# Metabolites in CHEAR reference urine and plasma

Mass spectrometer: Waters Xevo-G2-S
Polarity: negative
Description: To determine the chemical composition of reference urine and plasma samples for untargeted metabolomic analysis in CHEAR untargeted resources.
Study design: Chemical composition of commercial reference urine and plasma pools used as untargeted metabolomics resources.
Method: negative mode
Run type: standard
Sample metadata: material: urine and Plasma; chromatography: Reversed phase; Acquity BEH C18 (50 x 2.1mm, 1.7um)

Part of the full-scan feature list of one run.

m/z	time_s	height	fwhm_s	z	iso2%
378.991	114	6.3e3	8	-	-
436.997	114	6.2e3	10	-	-
362.984	114	5.3e3	14	-	-
711.030	114	5.2e3	6	-	-
469.010	114	5.2e3	10	-	-
615.011	114	4.0e3	25	-	-
388.989	114	3.9e3	12	-	-
420.993	115	5.4e3	7	-	-
547.001	115	5.0e3	11	-	-
481.001	115	4.6e3	16	-	-
144.992	115	4.2e3	20	-	-
339.000	116	8.1e3	12	-	-
372.995	116	6.4e3	20	-	-
535.006	116	6.0e3	7	-	-
414.994	116	5.7e3	23	-	-
408.992	116	4.9e3	7	-	-
334.983	116	4.7e3	11	-	-
578.998	116	4.6e3	13	-	-
465.013	116	4.6e3	7	-	-
631.000	116	4.4e3	5	-	-
484.997	116	4.1e3	10	-	-
531.017	116	4.0e3	8	-	-
350.987	117	7.3e3	8	-	-
399.002	117	5.9e3	18	-	-
477.005	117	5.1e3	7	-	-
314.983	117	4.8e3	20	-	-
438.993	117	4.5e3	19	-	-
471.011	117	4.3e3	28	-	-
387.009	117	4.1e3	7	-	-
300.992	118	9.4e3	30	-	-
264.991	118	9.4e3	47	-	-
380.997	118	7.2e3	6	-	-
422.995	118	6.6e3	11	-	-
416.992	118	6.1e3	16	-	-
452.998	118	6.0e3	8	-	-
498.998	118	5.9e3	9	-	-
396.997	118	5.3e3	9	-	-
454.993	118	4.9e3	17	-	-
563.018	118	4.9e3	11	-	-
412.987	118	4.6e3	28	-	-
473.008	118	4.5e3	7	-	-
352.982	118	4.4e3	14	-	-
100.933	118	4.1e3	23	-	-
409.011	118	4.0e3	13	-	-
315.013	118	3.8e3	10	-	-
278.991	119	5.5e3	9	-	-
426.987	119	4.9e3	12	-	-
297.003	119	4.8e3	9	-	-
418.995	119	4.4e3	18	-	-
206.988	119	4.4e3	27	-	-
567.005	119	4.3e3	11	-	-
609.009	119	4.1e3	9	-	-
400.997	120	7.4e3	18	-	-
374.985	120	6.1e3	13	-	-
440.992	120	5.7e3	12	-	-
493.007	120	5.7e3	16	-	-
395.000	120	5.2e3	16	-	-
451.011	120	4.9e3	25	-	-
530.998	120	4.7e3	10	-	-
613.001	120	4.4e3	4	-	-
595.000	120	4.4e3	11	-	-
281.011	120	4.2e3	22	-	-
639.015	120	4.1e3	20	-	-
577.009	120	3.9e3	9	-	-
695.024	120	3.9e3	21	-	-
259.002	121	6.8e3	35	-	-
268.989	121	6.8e3	5	-	-
266.986	121	5.9e3	24	-	-
336.990	121	5.2e3	7	-	-
633.015	121	5.2e3	9	-	-
385.001	121	5.0e3	20	-	-
429.003	121	4.9e3	27	-	-
471.000	121	4.9e3	11	-	-
398.993	121	4.7e3	11	-	-
348.981	121	4.2e3	9	-	-
230.988	122	6.2e3	10	-	-
100.960	122	6.1e3	9	-	-
280.986	122	5.9e3	24	-	-
292.986	122	5.6e3	13	-	-
250.990	122	5.5e3	7	-	-
386.989	122	5.4e3	22	-	-
570.992	122	4.4e3	12	-	-
647.003	122	4.3e3	14	-	-
551.012	122	4.2e3	13	-	-
607.024	122	4.1e3	20	-	-
228.986	123	7.5e3	14	-	-
419.002	123	6.8e3	8	-	-
533.001	123	6.1e3	27	-	-
346.995	123	5.9e3	20	-	-
504.998	123	5.5e3	5	-	-
408.990	123	5.2e3	24	-	-
537.014	123	5.2e3	17	-	-
410.991	123	4.9e3	20	-	-
294.991	123	4.7e3	9	-	-
487.000	123	4.5e3	12	-	-
331.006	123	4.3e3	19	-	-
555.015	123	4.3e3	20	-	-
589.024	123	4.2e3	14	-	-
246.951	124	8.9e3	61	-	-
388.997	124	7.4e3	11	-	-
